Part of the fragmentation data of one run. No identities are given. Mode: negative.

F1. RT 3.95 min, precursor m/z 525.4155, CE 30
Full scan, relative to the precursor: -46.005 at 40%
59.0139:270 61.9885:321 66.0808:197 87.0084:287 224.8265:216 435.6992:225 465.4321:340 525.4166:999

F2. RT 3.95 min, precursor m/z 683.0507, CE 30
75.0381:702 85.9395:786 184.0121:837 303.2341:999 339.8936:789 460.3830:811 465.1166:754 470.8867:706 491.1938:772

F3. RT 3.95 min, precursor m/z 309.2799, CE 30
117.1408:563 156.1591:479 227.2028:737 309.2805:999

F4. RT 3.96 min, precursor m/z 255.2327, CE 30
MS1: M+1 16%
255.1615:9 255.2002:39 255.2327:999 255.3037:8

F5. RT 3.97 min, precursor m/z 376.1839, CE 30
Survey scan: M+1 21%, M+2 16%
59.0135:34 291.0912:195 292.0920:640 359.1514:43 360.0951:39 360.1548:999

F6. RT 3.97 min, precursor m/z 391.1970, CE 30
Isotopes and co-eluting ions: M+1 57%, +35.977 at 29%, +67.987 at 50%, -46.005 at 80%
59.0138:999 87.0086:282 277.9419:212 361.6562:216

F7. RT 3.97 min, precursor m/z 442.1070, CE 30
59.0139:548 61.9884:450 426.0792:999 436.2139:251

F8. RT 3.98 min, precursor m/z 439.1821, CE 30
59.0137:999 61.9883:65 119.0172:51 225.0088:175 325.7211:54 353.1349:54 381.3344:63

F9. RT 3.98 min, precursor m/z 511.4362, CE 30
59.0138:239 61.9883:238 64.0627:145 427.0747:423 492.7034:142 495.1392:999 511.4388:823

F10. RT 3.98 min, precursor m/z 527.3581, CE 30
59.0139:811 116.2179:827 199.1709:999 211.3478:684 242.3340:674 244.3386:693 355.8331:755

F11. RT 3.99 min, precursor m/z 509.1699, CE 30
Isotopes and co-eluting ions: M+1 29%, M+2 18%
78.0855:48 166.8653:45 283.2632:500 284.2673:259 293.0710:90 368.0813:45 425.0764:400 450.3749:46 491.4124:80 493.1396:999 494.1433:88 509.1735:212

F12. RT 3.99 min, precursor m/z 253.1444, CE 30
209.1536:999

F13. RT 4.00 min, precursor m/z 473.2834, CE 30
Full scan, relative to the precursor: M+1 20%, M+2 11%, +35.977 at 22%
59.0139:241 62.9742:64 113.0613:57 172.1937:60 310.7208:62 323.7269:55 473.2823:999

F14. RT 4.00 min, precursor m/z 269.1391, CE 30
60.9814:999

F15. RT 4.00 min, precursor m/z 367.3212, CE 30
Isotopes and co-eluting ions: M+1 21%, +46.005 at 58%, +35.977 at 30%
72.6706:817 78.6779:857 91.5623:999 111.4250:942 113.3563:936 127.5584:895 158.8597:899

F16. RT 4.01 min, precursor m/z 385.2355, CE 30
59.0138:999 60.0174:59 73.9585:35 113.0609:38 303.2332:841

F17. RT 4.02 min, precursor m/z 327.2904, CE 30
59.0140:999 87.0089:533 92.9794:414 114.8814:398 122.8389:361 168.9030:376 277.7267:423 327.2950:774

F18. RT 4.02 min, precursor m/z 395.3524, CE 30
61.9882:999 70.6949:746 127.3183:828

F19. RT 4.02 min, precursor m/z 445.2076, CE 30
59.0139:999 65.6452:308 65.8184:222 82.4753:254 91.2449:241 159.6709:235 237.8860:235 253.6716:234 342.8250:263

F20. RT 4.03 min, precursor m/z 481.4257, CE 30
59.0138:399 61.9883:384 283.2647:360 284.2698:731 481.4319:999

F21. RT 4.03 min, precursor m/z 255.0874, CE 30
254.2204:107 255.1610:9 255.2006:30 255.2327:999

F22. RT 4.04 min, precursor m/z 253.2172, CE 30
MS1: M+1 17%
209.1544:7 253.2172:999

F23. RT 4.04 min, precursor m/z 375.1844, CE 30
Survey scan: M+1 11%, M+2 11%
291.0914:184 292.0919:627 359.1551:68 360.1549:999

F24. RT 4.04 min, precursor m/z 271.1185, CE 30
59.0137:380 71.8923:316 87.0086:632 130.1445:312 271.1205:999

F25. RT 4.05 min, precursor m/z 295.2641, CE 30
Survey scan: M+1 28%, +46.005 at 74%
50.2090:104 53.7287:120 69.2738:120 120.5103:109 142.5809:107 295.2652:999

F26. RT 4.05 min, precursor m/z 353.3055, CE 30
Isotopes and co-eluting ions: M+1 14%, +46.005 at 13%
65.7123:104 97.0423:116 151.2690:109 272.5911:111 288.7376:110 353.3090:999

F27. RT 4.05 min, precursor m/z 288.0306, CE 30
59.0138:999 185.9619:40 203.9734:104 227.9725:156

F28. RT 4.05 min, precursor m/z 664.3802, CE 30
78.1754:516 91.2299:444 100.9330:514 141.0166:999

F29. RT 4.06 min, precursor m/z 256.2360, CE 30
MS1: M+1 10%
57.0344:7 59.0137:8 87.0088:13 153.0920:12 155.0710:6 197.0817:5 256.2361:999

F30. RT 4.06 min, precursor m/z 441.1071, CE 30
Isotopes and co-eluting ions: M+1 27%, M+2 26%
59.0138:166 101.1380:57 268.2342:54 293.0711:147 357.0131:225 425.0766:999 441.1071:129

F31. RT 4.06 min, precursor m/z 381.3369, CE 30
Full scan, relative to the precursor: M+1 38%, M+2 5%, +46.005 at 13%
217.0030:34 381.3376:999

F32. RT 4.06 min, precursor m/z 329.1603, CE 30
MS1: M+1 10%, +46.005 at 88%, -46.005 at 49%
59.0138:659 87.0086:390 121.8512:233 143.0717:377 320.9438:280 329.1626:999

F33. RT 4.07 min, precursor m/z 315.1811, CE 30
59.0139:999 87.0086:265 255.2344:305 315.1819:296

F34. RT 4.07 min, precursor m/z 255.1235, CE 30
255.1611:8 255.2008:38 255.2328:999 255.3035:7

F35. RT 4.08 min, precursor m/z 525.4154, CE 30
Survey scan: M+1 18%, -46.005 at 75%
61.9884:999 182.7822:505 219.2695:488

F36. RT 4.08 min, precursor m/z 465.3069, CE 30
59.0138:999 61.9884:401 447.3815:306

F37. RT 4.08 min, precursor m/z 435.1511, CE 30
59.0137:333 97.0665:123 179.8027:131 255.2325:228 359.1557:179 419.1224:111 435.1529:999

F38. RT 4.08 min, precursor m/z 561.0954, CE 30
61.9887:716 68.9703:522 73.0732:537 100.9338:906 243.9393:626 277.1248:805 501.0797:999

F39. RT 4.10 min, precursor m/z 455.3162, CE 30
53.0696:198 59.0102:207 59.0138:672 183.2190:199 255.0842:186 343.8009:214 421.3710:445 437.3655:999 455.3156:555

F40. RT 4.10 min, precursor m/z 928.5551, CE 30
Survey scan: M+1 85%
196.7239:311 264.7367:255 281.2488:999 457.9370:256

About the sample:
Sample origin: Caenorhabditis elegans
Mass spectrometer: Thermo Orbitrap ID-X Tribrid
Study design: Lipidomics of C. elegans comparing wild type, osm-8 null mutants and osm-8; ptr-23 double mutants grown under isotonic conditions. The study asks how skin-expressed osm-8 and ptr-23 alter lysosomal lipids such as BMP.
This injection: method: negative mode lipidomics, C18; material: whole worms (day 1 adults); medium: NGM plates with OP50, 51 mM NaCl; time: day 1 adult; genotype: wild type
Dataset: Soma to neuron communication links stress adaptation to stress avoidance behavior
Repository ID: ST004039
